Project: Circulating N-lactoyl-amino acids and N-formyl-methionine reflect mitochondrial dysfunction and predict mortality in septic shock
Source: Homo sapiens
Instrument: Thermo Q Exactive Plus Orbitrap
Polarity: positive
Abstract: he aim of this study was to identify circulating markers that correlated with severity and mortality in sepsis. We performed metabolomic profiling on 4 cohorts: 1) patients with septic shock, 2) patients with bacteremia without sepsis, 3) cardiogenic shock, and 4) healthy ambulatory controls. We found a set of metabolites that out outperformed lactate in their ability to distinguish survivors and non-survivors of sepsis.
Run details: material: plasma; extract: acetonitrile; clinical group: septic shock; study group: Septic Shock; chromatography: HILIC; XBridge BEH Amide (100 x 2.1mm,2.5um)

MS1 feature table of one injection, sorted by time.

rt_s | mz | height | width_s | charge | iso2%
303 | 157.097 | 4.9e5 | 6 | - | -
303 | 289.139 | 3.6e5 | 5 | - | -
303 | 231.134 | 3.5e5 | 7 | - | -
303 | 313.143 | 2.3e5 | 51 | - | -
303 | 391.284 | 2.0e5 | 66 | - | -
304 | 264.119 | 1.4e6 | 6 | - | -
304 | 153.041 | 1.1e6 | 6 | - | -
304 | 142.086 | 1.0e6 | 8 | - | -
304 | 285.083 | 9.7e5 | 6 | - | -
304 | 283.140 | 7.8e5 | 5 | - | -
304 | 160.108 | 6.8e5 | 5 | - | -
304 | 238.074 | 5.6e5 | 5 | - | -
304 | 203.103 | 4.1e5 | 8 | - | -
304 | 125.071 | 3.7e5 | 16 | - | -
304 | 129.066 | 3.5e5 | 18 | - | -
304 | 433.237 | 2.4e5 | 6 | - | -
304 | 294.155 | 1.8e5 | 5 | - | -
305 | 182.048 | 1.7e6 | 6 | - | -
305 | 158.067 | 1.7e6 | 8 | - | -
305 | 199.069 | 1.6e6 | 6 | - | -
305 | 230.114 | 1.2e6 | 5 | - | -
305 | 189.051 | 1.2e6 | 6 | - | -
305 | 396.150 | 1.1e6 | 7 | - | -
305 | 242.114 | 8.7e5 | 6 | - | -
305 | 137.071 | 6.8e5 | 7 | - | -
305 | 178.053 | 6.4e5 | 5 | - | -
305 | 187.072 | 6.3e5 | 5 | - | -
305 | 165.055 | 6.2e5 | 8 | - | -
305 | 286.101 | 6.1e5 | 6 | - | -
305 | 491.264 | 5.8e5 | 5 | - | -
305 | 544.312 | 5.6e5 | 5 | - | -
305 | 255.095 | 5.3e5 | 9 | - | -
305 | 242.152 | 5.2e5 | 6 | - | -
305 | 441.180 | 5.1e5 | 5 | - | -
305 | 527.285 | 4.8e5 | 5 | - | -
305 | 159.077 | 4.8e5 | 5 | - | -
305 | 131.082 | 4.0e5 | 5 | - | -
305 | 315.232 | 3.9e5 | 5 | - | -
305 | 525.215 | 3.9e5 | 5 | - | -
305 | 160.061 | 3.8e5 | 7 | - | -
305 | 307.096 | 3.2e5 | 5 | - | -
305 | 395.156 | 3.2e5 | 5 | - | -
305 | 257.114 | 2.7e5 | 9 | - | -
305 | 180.069 | 2.3e5 | 15 | - | -
305 | 98.035 | 2.2e5 | 6 | - | -
305 | 286.093 | 1.6e5 | 9 | - | -
305 | 113.035 | 1.5e5 | 6 | - | -
306 | 219.098 | 1.6e6 | 5 | - | -
306 | 111.092 | 1.1e6 | 6 | - | -
306 | 219.026 | 1.1e6 | 12 | - | -
306 | 168.077 | 1.1e6 | 5 | 1 | -
306 | 86.060 | 1.0e6 | 6 | - | -
306 | 219.061 | 9.8e5 | 6 | - | -
306 | 389.136 | 9.4e5 | 12 | - | -
306 | 481.132 | 9.1e5 | 10 | - | -
306 | 313.085 | 8.9e5 | 6 | - | -
306 | 241.079 | 8.8e5 | 5 | - | -
306 | 576.161 | 8.7e5 | 5 | - | -
306 | 383.116 | 8.6e5 | 12 | 1 | -
306 | 162.076 | 8.4e5 | 13 | - | -
306 | 114.055 | 8.1e5 | 11 | - | -
306 | 232.052 | 8.0e5 | 5 | - | -
306 | 110.084 | 8.0e5 | 5 | - | -
306 | 118.123 | 7.8e5 | 9 | - | -
306 | 136.076 | 6.8e5 | 10 | - | -
306 | 174.087 | 6.7e5 | 9 | - | -
306 | 99.044 | 4.7e5 | 6 | - | -
306 | 287.021 | 4.7e5 | 6 | - | -
306 | 449.253 | 4.6e5 | 5 | - | -
306 | 562.322 | 4.4e5 | 5 | - | -
306 | 248.059 | 3.7e5 | 6 | - | -
306 | 418.132 | 3.4e5 | 7 | - | -
306 | 98.060 | 3.3e5 | 10 | - | -
306 | 168.096 | 3.0e5 | 12 | - | -
306 | 234.134 | 2.8e5 | 5 | - | -
307 | 509.164 | 1.5e6 | 5 | - | -
307 | 217.093 | 1.1e6 | 5 | - | -
307 | 245.150 | 1.1e6 | 18 | - | -
307 | 254.139 | 1.1e6 | 6 | - | -
307 | 126.066 | 9.5e5 | 5 | - | -
307 | 111.055 | 9.2e5 | 9 | - | -
307 | 304.083 | 9.1e5 | 5 | - | -
307 | 110.071 | 7.6e5 | 6 | - | -
307 | 207.098 | 7.6e5 | 5 | - | -
307 | 138.055 | 6.7e5 | 5 | - | -
307 | 218.113 | 6.2e5 | 5 | - | -
307 | 504.208 | 6.0e5 | 5 | - | -
307 | 201.087 | 5.9e5 | 5 | - | -
307 | 236.095 | 5.7e5 | 7 | - | -
307 | 133.061 | 5.2e5 | 3 | - | -
307 | 186.076 | 4.9e5 | 6 | - | -
307 | 194.118 | 4.9e5 | 23 | - | -
307 | 239.106 | 4.9e5 | 9 | - | -
307 | 246.090 | 4.8e5 | 6 | - | -
307 | 142.063 | 4.4e5 | 7 | - | -
307 | 203.139 | 4.3e5 | 8 | - | -
307 | 221.113 | 4.1e5 | 5 | - | -
307 | 126.055 | 4.0e5 | 10 | - | -
307 | 329.157 | 3.9e5 | 8 | - | -
307 | 211.077 | 3.9e5 | 10 | - | -
